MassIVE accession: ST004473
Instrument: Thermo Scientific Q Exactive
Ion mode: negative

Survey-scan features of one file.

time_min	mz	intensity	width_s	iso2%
14.11	107.036	4.7e4	29	-
14.14	94.951	9.6e4	22	-
14.16	95.010	9.7e4	41	-
14.21	130.041	4.3e4	48	-
14.33	156.998	9.4e4	9	-
14.33	121.014	6.4e4	58	-
14.33	116.035	4.2e4	13	-
14.36	94.951	1.1e5	22	-
14.38	313.172	2.8e5	13	-
14.38	174.955	8.3e4	60	-
14.50	244.130	1.3e5	12	-
14.55	95.010	1.0e5	41	-
14.55	141.071	8.3e4	40	-
14.58	140.964	7.8e4	7	-
14.58	130.135	4.2e4	44	-
14.60	156.999	9.9e4	25	-
14.60	116.035	5.0e4	15	-
14.63	173.957	1.5e5	107	-
14.63	121.014	6.5e4	9	-
14.70	94.951	1.0e5	32	-
14.70	140.963	8.4e4	56	-
14.70	120.020	6.4e4	142	-
14.75	208.935	3.3e5	6	-
14.75	135.895	2.7e5	6	-
14.75	210.932	1.1e5	7	-
14.75	116.972	1.1e5	6	-
14.80	100.986	1.1e5	129	-
14.82	341.178	1.7e5	19	-
14.82	258.921	4.7e4	94	-
14.87	144.975	6.8e4	116	-
14.92	116.035	4.8e4	19	-
14.94	198.954	7.4e4	124	-
14.97	196.994	2.6e5	113	-
14.97	112.052	2.3e5	126	-
14.97	204.971	2.2e5	113	-
14.97	270.943	8.6e4	109	-
14.97	184.092	7.0e4	12	-
14.97	336.899	5.2e4	87	-
14.97	340.924	4.6e4	104	-
14.97	166.082	3.7e4	257	-
14.99	232.925	1.5e5	82	-
14.99	176.984	1.3e5	111	-
14.99	174.955	8.4e4	48	-
14.99	155.947	8.1e4	96	-
14.99	276.932	4.4e4	108	-
15.02	201.020	3.8e4	111	-
15.03	313.172	2.4e5	20	-
15.04	121.014	6.7e4	20	-
15.05	181.009	3.2e5	153	-
15.05	232.979	1.6e5	102	-
15.05	156.998	9.2e4	13	-
15.05	280.957	4.5e4	104	-
15.06	254.961	5.4e4	106	-
15.07	156.944	4.8e4	101	-
15.11	141.071	7.7e4	14	-
15.12	156.998	7.9e4	4	-
15.12	134.973	6.3e4	112	-
15.12	96.985	6.0e4	156	-
15.14	194.940	4.5e4	108	-
15.20	95.010	1.0e5	54	-
15.21	141.070	9.3e4	57	-
15.28	156.998	9.5e4	13	-
15.33	141.071	7.8e4	8	-
15.33	130.135	3.8e4	9	-
15.37	116.035	4.5e4	18	-
15.45	101.981	9.1e4	46	-
15.45	156.998	8.6e4	10	-
15.54	156.998	9.1e4	7	-
15.56	116.035	5.3e4	16	-
15.57	188.939	1.0e5	112	-
15.58	162.960	1.8e5	112	-
15.58	143.991	1.6e5	49	-
15.60	145.971	5.6e4	45	-
15.60	286.974	5.6e4	103	-
15.61	246.981	1.2e5	112	-
15.62	310.935	3.7e4	86	-
15.70	228.932	1.4e5	106	-
15.73	141.071	9.7e4	16	-
15.73	95.010	8.0e4	21	-
15.73	123.989	4.8e4	53	-
15.77	223.020	1.2e5	117	-
15.77	95.011	5.9e4	6	-
15.79	99.009	4.1e4	36	-
15.83	140.964	9.4e4	8	-
15.86	141.070	8.5e4	6	-
15.87	130.135	4.3e4	32	-
15.88	141.071	6.6e4	4	-
15.89	313.931	1.2e5	58	-
15.89	282.958	9.1e4	22	-
15.91	121.014	4.7e4	7	-
15.92	237.950	6.8e4	17	-
15.92	247.990	4.6e4	17	-
15.98	200.955	5.6e4	31	-
15.99	96.976	1.1e5	133	-
15.99	278.932	5.0e4	26	-
15.99	256.950	3.7e4	57	-
16.01	260.892	4.7e4	27	-
16.02	260.976	1.1e5	38	-
16.02	181.947	7.5e4	56	-
16.03	133.014	1.0e5	54	-
